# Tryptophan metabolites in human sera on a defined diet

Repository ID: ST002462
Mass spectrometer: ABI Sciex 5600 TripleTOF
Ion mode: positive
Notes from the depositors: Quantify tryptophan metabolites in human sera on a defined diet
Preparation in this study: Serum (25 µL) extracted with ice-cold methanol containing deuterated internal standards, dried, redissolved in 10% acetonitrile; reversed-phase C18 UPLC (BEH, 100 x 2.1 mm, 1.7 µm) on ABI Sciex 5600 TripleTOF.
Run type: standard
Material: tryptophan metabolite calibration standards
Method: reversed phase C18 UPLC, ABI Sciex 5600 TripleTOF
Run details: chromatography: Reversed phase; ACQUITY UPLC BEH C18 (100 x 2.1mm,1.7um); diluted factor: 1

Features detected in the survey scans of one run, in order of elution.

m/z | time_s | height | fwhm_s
487.425 | 860 | 1.0e2 | 18
191.127 | 860 | 9.7e1 | 25
125.998 | 860 | 9.7e1 | 57
326.419 | 860 | 9.3e1 | 16
278.247 | 860 | 8.2e1 | 21
373.235 | 860 | 7.1e1 | 18
137.129 | 860 | 6.8e1 | 32
167.125 | 863 | 8.2e1 | 18
165.108 | 865 | 1.3e2 | 32
272.293 | 865 | 1.3e2 | 30
253.209 | 865 | 1.2e2 | 14
341.199 | 865 | 1.1e2 | 32
125.979 | 865 | 7.9e1 | 18
181.107 | 867 | 1.1e2 | 21
299.260 | 867 | 7.4e1 | 23
257.165 | 867 | 7.3e1 | 18
125.117 | 872 | 9.2e1 | 18
394.353 | 874 | 1.1e2 | 41
151.146 | 874 | 9.0e1 | 44
54.036 | 876 | 1.2e2 | 9
372.152 | 876 | 1.2e2 | 18
177.075 | 879 | 1.0e2 | 37
239.265 | 881 | 1.8e2 | 37
354.239 | 881 | 1.5e2 | 11
367.220 | 881 | 1.5e2 | 71
279.266 | 881 | 1.4e2 | 32
97.073 | 881 | 1.1e2 | 48
149.108 | 881 | 1.0e2 | 41
56.015 | 881 | 7.4e1 | 28
147.129 | 883 | 9.2e1 | 67
118.097 | 886 | 2.2e2 | 41
371.363 | 886 | 2.0e2 | 46
140.002 | 886 | 2.0e2 | 39
311.186 | 886 | 1.9e2 | 51
213.136 | 886 | 1.8e2 | 69
70.996 | 886 | 1.7e2 | 46
140.083 | 886 | 1.7e2 | 51
185.136 | 886 | 1.7e2 | 44
367.346 | 886 | 1.7e2 | 25
115.104 | 886 | 1.7e2 | 103
